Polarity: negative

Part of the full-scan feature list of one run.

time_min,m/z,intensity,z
14.69,199.857,5.7e1,-
14.69,409.253,3.5e1,-
14.70,681.299,6.5e1,1
14.70,465.343,2.9e1,-
14.70,112.988,2.6e1,-
14.71,136.898,2.0e1,-
14.71,274.797,2.3e1,-
14.71,102.934,2.2e1,-
14.71,326.193,9.9e0,-
14.72,485.287,3.9e1,-
14.72,101.935,2.8e1,-
14.73,429.810,7.6e0,-
14.74,1011.582,1.4e1,-
14.74,805.629,1.0e1,-
14.76,274.791,1.8e1,-
14.76,824.510,1.3e1,-
14.77,174.873,2.9e1,-
14.77,713.211,1.3e1,-
14.77,126.934,8.1e0,-
14.78,766.444,2.5e1,-
14.78,112.990,2.4e1,-
14.79,765.452,4.7e1,1
14.81,141.932,1.6e1,-
14.81,176.866,1.4e1,-
14.82,714.189,7.9e0,-
14.84,685.487,2.9e1,-
14.84,872.658,5.1e0,-
14.85,821.478,3.3e1,-
14.85,486.287,1.2e1,-
14.86,134.897,3.3e1,-
14.86,778.492,1.8e1,-
14.87,134.901,3.3e1,-
14.87,174.870,3.8e1,-
14.87,113.929,2.8e1,-
14.88,465.355,3.5e1,-
14.89,822.468,2.0e1,-
14.89,145.929,1.7e1,-
14.89,172.875,1.5e1,-
14.89,293.179,1.2e1,-
14.90,451.333,3.9e1,-
14.90,190.862,8.6e0,-
14.91,216.858,3.8e1,-
14.92,125.900,7.1e0,-
14.93,713.190,1.9e1,-
14.93,949.574,1.1e1,-
14.93,300.883,8.1e0,-
14.93,198.869,1.6e1,-
14.94,485.279,3.5e1,-
14.94,698.497,1.7e1,-
14.94,172.869,1.6e1,-
14.95,687.511,1.5e1,-
14.96,925.233,1.9e1,-
14.96,102.934,1.7e1,-
14.97,184.865,2.3e1,-
14.98,697.502,2.5e1,-
14.98,176.865,2.0e1,-
14.99,325.191,4.2e1,-
15.02,114.938,3.1e1,-
15.02,605.599,1.1e1,-
15.03,189.855,1.8e1,-
15.03,217.858,1.4e1,-
15.04,669.503,2.7e1,-
15.04,197.858,1.9e1,-
15.05,201.860,1.9e1,-
15.05,141.928,1.3e1,-
15.07,299.786,1.5e1,-
15.08,290.790,2.1e1,-
15.08,190.862,1.7e1,-
15.09,216.857,5.2e1,-
15.09,621.270,2.8e1,-
15.09,437.349,1.5e1,-
15.09,169.878,1.1e1,-
15.10,174.867,4.6e1,-
15.10,102.939,2.5e1,-
15.10,136.894,2.0e1,-
15.11,683.500,3.1e1,-
15.11,670.498,1.9e1,-
15.12,134.902,3.5e1,-
15.12,118.932,3.5e1,-
15.12,698.511,1.8e1,-
15.13,777.484,5.6e1,1
15.14,1105.888,3.8e1,-
15.14,669.517,3.3e1,-
15.14,112.990,3.0e1,-
15.14,299.785,2.1e1,-
15.14,667.236,2.1e1,-
15.14,825.501,1.4e1,-
15.15,174.870,3.7e1,-
15.15,824.478,2.9e1,-
15.15,997.584,2.0e1,-
15.15,822.475,3.5e1,-
15.16,806.487,2.9e1,-
15.17,806.549,2.5e1,-
15.17,358.726,1.4e1,-
15.17,1001.261,1.3e1,-
15.19,134.897,3.3e1,-
15.19,184.868,2.9e1,-
15.19,1133.857,1.9e1,-
15.19,198.868,1.1e1,-
15.20,572.434,1.9e1,-
